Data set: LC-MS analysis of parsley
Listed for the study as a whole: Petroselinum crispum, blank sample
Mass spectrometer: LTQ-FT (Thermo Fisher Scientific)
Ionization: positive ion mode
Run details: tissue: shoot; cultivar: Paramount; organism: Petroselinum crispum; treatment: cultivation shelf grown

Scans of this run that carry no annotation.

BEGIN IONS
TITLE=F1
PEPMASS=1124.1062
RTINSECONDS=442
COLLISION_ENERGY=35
768.237 100
1089.169 68
1082.610 50
892.219 47
1064.985 43
991.198 42
END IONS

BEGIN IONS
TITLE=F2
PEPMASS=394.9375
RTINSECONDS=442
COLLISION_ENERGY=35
338.987 100
351.684 93
353.400 90
377.126 85
349.401 77
293.037 61
376.165 56
383.074 52
227.194 52
334.314 52
283.344 47
347.890 40
126.077 39
354.204 35
355.821 34
319.101 33
316.315 27
215.047 22
END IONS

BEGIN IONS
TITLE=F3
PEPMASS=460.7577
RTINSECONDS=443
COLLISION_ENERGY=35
419.088 100
429.700 18
434.846 18
380.821 13
443.019 11
439.208 11
436.759 9
413.948 8
440.066 8
417.919 8
389.249 6
419.818 6
414.784 6
442.006 5
397.916 5
193.245 4
END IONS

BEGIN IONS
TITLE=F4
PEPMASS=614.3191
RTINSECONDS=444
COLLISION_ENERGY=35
605.110 100
238.988 40
602.148 38
541.495 38
524.725 36
596.074 33
561.070 30
363.954 21
467.283 20
584.795 20
595.413 19
355.063 18
225.164 15
566.668 11
586.801 10
242.978 10
517.202 9
502.015 9
END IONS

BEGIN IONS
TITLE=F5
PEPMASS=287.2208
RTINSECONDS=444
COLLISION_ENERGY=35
203.033 100
268.224 23
245.874 22
269.057 18
201.911 15
225.040 13
240.919 12
222.937 11
275.774 5
259.168 5
204.006 5
269.841 5
END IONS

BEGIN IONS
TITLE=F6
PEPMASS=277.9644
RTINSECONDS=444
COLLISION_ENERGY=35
235.150 100
236.947 40
236.188 17
260.136 12
219.136 7
259.254 7
END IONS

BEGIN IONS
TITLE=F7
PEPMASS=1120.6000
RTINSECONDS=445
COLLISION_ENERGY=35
990.195 100
666.134 73
970.101 62
890.024 57
1090.938 49
1078.347 39
1077.600 21
END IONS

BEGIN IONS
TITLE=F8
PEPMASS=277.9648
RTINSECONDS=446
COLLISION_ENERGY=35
235.269 100
237.058 26
260.015 13
259.035 10
249.977 7
262.979 6
231.042 6
219.120 5
END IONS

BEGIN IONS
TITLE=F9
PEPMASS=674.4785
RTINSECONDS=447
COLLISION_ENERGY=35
655.942 100
665.295 90
630.770 87
654.470 75
651.480 69
638.408 61
627.975 52
644.991 47
535.726 42
537.875 40
637.557 39
656.902 36
647.750 29
431.736 15
291.048 14
594.473 8
END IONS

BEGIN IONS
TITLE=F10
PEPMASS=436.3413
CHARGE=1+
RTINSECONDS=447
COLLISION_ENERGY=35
392.140 100
391.136 37
395.946 26
418.898 11
426.198 8
416.671 5
END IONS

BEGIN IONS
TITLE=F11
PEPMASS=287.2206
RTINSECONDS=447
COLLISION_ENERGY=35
202.967 100
269.073 19
245.890 17
186.941 9
225.187 8
201.038 7
223.043 5
198.887 5
215.272 4
229.096 4
217.120 4
END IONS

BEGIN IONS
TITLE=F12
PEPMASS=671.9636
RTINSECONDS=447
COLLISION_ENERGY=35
663.442 100
651.089 59
634.790 38
567.623 34
628.094 29
670.439 22
617.914 18
644.672 17
614.792 17
600.639 13
646.856 12
END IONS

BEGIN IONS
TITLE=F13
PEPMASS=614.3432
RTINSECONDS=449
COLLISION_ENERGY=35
573.963 100
608.240 99
596.867 77
582.574 70
583.923 67
602.350 65
572.801 62
517.076 33
570.772 30
470.193 24
595.705 21
585.995 19
577.709 16
356.067 12
END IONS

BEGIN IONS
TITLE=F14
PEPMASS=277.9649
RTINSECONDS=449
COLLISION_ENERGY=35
235.254 100
237.005 26
236.279 19
260.059 19
259.104 9
249.160 5
END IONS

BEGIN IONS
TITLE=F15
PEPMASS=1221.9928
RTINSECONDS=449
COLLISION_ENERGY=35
1090.163 100
990.235 63
978.030 22
890.058 20
878.215 13
879.061 11
779.169 11
979.182 8
1091.135 8
778.158 6
766.367 5
END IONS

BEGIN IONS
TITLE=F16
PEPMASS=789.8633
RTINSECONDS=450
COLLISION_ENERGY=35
771.753 100
762.576 80
745.770 64
728.969 44
748.663 26
END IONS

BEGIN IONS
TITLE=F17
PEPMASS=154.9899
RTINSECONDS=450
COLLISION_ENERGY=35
113.878 100
END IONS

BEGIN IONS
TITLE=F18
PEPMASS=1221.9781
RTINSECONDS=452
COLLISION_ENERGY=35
1090.063 100
990.188 36
878.247 25
977.932 18
1091.315 10
766.049 8
890.205 8
777.992 7
746.108 7
979.173 7
767.150 5
958.191 4
END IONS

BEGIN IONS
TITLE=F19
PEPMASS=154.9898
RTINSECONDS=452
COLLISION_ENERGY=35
113.850 100
END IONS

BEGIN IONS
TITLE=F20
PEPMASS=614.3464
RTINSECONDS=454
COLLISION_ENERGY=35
568.067 100
443.977 86
595.847 54
366.342 52
355.422 50
465.373 44
568.845 36
518.870 31
586.612 23
571.361 14
522.543 6
END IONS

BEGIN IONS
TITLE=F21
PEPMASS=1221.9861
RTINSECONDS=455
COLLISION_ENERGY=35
1090.087 100
990.139 61
878.124 34
978.128 31
1091.149 23
890.074 22
979.034 14
777.922 11
858.125 9
865.943 7
991.242 6
766.024 6
859.590 4
END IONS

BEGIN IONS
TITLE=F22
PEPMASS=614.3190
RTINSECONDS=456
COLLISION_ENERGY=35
568.115 100
595.710 86
521.102 54
591.324 37
569.679 30
572.644 28
597.062 27
492.797 26
584.366 25
336.064 25
579.091 24
594.957 24
527.081 22
358.146 21
593.400 21
509.460 21
571.837 18
511.858 16
END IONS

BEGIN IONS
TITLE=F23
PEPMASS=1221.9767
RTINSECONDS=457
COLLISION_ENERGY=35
1090.108 100
990.112 61
978.153 28
878.104 22
1091.244 16
970.066 8
766.982 8
1070.217 6
878.920 5
766.092 4
778.107 4
END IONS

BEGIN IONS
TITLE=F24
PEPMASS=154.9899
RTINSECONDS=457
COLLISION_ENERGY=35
113.856 100
END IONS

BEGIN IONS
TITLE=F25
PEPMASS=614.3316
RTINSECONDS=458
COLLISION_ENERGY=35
594.857 100
579.046 88
573.009 72
595.854 56
524.512 50
587.484 41
585.718 41
558.618 26
534.908 24
330.374 20
491.816 19
573.870 18
442.000 17
484.381 15
525.432 14
540.760 13
END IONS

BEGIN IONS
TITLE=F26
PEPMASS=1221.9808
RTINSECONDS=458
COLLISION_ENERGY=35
1090.091 100
990.091 47
978.219 27
890.125 20
877.965 17
879.072 12
1091.195 7
778.053 6
766.142 5
441.289 4
979.233 4
END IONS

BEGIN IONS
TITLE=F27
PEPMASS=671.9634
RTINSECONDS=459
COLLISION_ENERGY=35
651.047 100
649.570 58
624.254 49
664.213 47
653.291 46
626.824 46
341.270 45
592.732 21
591.496 19
628.780 14
659.914 13
625.922 11
END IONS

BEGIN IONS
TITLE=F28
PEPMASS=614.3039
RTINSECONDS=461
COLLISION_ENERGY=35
590.173 100
564.540 93
442.101 89
567.912 60
566.484 52
569.327 43
595.215 36
333.415 35
521.002 34
575.914 32
586.617 25
571.189 21
361.425 16
453.875 11
173.101 10
END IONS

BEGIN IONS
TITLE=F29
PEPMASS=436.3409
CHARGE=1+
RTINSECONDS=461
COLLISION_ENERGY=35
391.081 100
394.698 10
148.921 6
260.169 5
END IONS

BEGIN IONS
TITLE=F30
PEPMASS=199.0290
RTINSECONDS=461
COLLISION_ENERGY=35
157.936 100
96.987 27
111.122 26
83.007 22
107.053 18
121.083 15
81.052 15
68.953 14
95.123 13
92.995 11
100.099 11
114.096 10
181.126 8
128.099 8
72.067 6
86.031 5
71.025 5
66.975 5
END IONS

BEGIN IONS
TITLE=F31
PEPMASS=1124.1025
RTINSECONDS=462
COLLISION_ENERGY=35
992.370 100
1110.241 69
1115.310 55
891.167 51
768.368 23
END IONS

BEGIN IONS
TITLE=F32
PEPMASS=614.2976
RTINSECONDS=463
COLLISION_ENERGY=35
572.980 100
599.738 88
334.974 48
596.725 47
542.664 42
586.016 38
544.721 33
455.860 28
541.154 26
568.021 26
568.859 26
551.056 22
521.733 18
374.820 18
577.264 17
553.001 15
531.549 15
571.797 14
END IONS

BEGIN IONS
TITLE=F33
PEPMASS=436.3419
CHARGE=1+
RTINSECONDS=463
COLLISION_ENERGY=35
391.013 100
417.910 6
END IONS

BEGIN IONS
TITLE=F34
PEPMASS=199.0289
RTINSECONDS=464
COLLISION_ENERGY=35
157.874 100
97.055 29
82.984 24
111.091 23
106.995 17
68.989 17
94.970 17
80.904 17
121.030 16
92.955 12
100.048 11
114.004 10
180.128 9
181.030 8
163.158 8
72.041 7
85.973 7
156.101 6
END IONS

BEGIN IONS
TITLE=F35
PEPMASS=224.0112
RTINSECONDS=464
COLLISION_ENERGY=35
182.920 100
207.021 38
208.057 36
205.995 13
209.101 10
200.934 7
195.045 7
203.186 7
205.002 6
220.019 6
210.083 6
214.859 6
195.991 6
END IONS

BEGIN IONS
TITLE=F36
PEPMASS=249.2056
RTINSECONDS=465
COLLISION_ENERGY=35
172.999 100
114.895 24
116.933 10
230.950 9
203.093 8
174.921 8
208.009 6
100.937 5
208.900 4
END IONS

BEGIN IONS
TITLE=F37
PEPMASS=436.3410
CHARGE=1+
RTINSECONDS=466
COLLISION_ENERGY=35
391.169 100
390.466 16
417.842 7
395.134 6
278.958 5
413.720 4
END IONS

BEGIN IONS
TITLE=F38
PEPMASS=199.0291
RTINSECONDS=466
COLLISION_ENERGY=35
157.984 100
96.962 28
83.052 26
111.040 23
68.940 19
107.042 17
80.983 15
121.075 15
94.988 13
93.028 12
99.956 10
114.058 9
181.147 8
86.029 8
128.118 7
125.084 7
163.102 6
78.950 5
END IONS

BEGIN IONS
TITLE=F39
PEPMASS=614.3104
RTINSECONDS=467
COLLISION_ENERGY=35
593.941 100
433.268 56
542.068 54
597.033 44
485.244 42
595.589 28
448.909 20
604.854 12
462.223 12
544.095 11
241.051 8
END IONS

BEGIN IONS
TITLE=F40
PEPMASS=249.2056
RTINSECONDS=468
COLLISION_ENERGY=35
172.975 100
114.951 33
231.070 16
203.057 15
116.967 10
174.979 8
207.974 5
100.945 5
193.090 5
END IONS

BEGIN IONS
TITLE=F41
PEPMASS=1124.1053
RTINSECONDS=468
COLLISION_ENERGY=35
992.294 100
890.193 24
1077.960 15
892.304 13
991.240 8
759.723 8
END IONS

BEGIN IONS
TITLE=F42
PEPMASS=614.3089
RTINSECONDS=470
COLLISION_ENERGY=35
595.468 100
568.540 71
604.994 39
577.583 28
567.902 27
598.810 23
570.604 17
578.464 17
593.932 16
410.865 16
391.239 15
597.310 14
588.706 13
224.241 12
266.092 9
525.708 8
464.398 7
544.737 6
END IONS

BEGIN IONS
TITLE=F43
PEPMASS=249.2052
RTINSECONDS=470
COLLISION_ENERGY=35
173.002 100
231.022 13
174.976 10
203.143 9
208.052 8
116.988 7
221.062 6
100.874 6
END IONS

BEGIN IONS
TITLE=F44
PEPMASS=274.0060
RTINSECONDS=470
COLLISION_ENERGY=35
232.993 100
215.047 24
245.959 16
257.129 14
163.141 11
250.978 10
228.160 9
250.288 7
244.181 7
216.003 7
238.052 7
246.804 6
218.278 5
271.221 5
203.205 4
END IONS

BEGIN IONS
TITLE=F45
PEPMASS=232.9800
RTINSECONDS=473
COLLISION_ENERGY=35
191.884 100
209.766 17
217.968 12
215.045 4
END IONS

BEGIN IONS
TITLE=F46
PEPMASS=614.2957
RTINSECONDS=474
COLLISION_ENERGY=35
606.332 100
540.993 95
510.794 80
595.962 75
521.300 67
464.570 55
594.244 54
610.506 53
599.874 43
581.006 38
585.525 37
508.369 37
567.753 35
569.029 34
524.787 29
473.426 20
357.054 20
536.839 17
END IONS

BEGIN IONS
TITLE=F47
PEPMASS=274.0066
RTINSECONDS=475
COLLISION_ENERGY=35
232.906 100
256.042 48
255.269 37
229.019 36
228.070 29
205.089 26
257.087 25
250.800 24
245.245 21
230.158 19
204.053 19
245.928 18
211.950 16
259.124 16
171.787 15
231.001 14
190.066 13
241.140 12
END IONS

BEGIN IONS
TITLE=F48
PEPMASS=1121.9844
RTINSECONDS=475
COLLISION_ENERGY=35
990.070 100
890.149 39
878.204 14
878.950 8
991.082 7
778.197 7
678.265 6
779.295 5
END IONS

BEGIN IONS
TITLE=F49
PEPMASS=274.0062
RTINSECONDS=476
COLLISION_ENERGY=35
255.289 100
232.985 76
256.111 51
232.215 43
262.306 31
245.153 26
246.181 23
228.087 14
149.056 12
188.938 12
202.985 12
218.123 11
201.817 10
161.168 9
146.033 9
215.242 8
217.210 8
252.732 8
END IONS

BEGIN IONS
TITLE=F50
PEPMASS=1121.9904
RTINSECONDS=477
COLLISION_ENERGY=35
990.152 100
1122.001 55
890.100 37
991.151 30
878.182 21
778.015 13
891.127 9
790.245 8
879.176 7
758.172 6
666.006 5
766.160 4
END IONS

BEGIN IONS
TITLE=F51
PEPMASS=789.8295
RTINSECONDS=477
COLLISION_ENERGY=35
709.565 100
743.951 42
728.827 35
END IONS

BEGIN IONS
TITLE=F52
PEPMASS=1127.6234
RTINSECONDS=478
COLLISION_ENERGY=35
959.822 100
1096.457 68
END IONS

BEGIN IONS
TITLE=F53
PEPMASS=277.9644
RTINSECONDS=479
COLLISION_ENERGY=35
235.166 100
236.937 54
236.131 19
259.991 10
259.261 8
232.082 4
END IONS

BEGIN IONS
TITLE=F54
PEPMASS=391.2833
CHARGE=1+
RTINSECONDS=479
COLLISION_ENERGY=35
149.051 100
150.070 93
167.083 33
346.218 32
278.863 30
382.821 27
261.025 16
375.083 13
167.997 11
328.986 7
347.764 6
373.912 5
371.400 5
351.048 5
338.021 4
END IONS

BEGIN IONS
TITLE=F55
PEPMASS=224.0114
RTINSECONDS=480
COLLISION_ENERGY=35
182.879 100
208.151 36
207.056 29
200.916 11
206.115 11
153.055 10
205.219 8
195.905 6
187.005 5
152.025 5
208.948 4
210.160 4
179.989 4
END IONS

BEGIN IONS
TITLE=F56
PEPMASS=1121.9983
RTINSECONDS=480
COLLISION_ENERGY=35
990.132 100
878.016 39
890.208 29
991.044 26
778.189 23
666.091 9
765.900 8
970.097 8
879.081 7
779.189 7
790.223 6
1104.185 6
746.076 5
743.813 5
1106.893 4
644.734 4
END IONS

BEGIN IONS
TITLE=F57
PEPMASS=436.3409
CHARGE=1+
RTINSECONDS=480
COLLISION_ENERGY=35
391.967 100
419.182 10
382.949 7
425.934 5
394.940 4
END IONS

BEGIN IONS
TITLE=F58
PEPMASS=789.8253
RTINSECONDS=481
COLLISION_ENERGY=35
736.587 100
771.738 70
699.946 61
748.517 50
708.322 42
725.976 14
END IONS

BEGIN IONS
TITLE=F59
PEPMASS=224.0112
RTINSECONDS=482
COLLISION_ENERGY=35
182.921 100
207.067 51
208.148 28
152.996 9
206.062 8
215.056 6
210.013 6
209.115 6
177.852 5
195.244 5
205.210 4
END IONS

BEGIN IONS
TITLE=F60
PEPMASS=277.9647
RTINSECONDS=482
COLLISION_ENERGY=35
235.157 100
236.177 23
236.931 22
260.015 11
259.184 9
231.987 5
END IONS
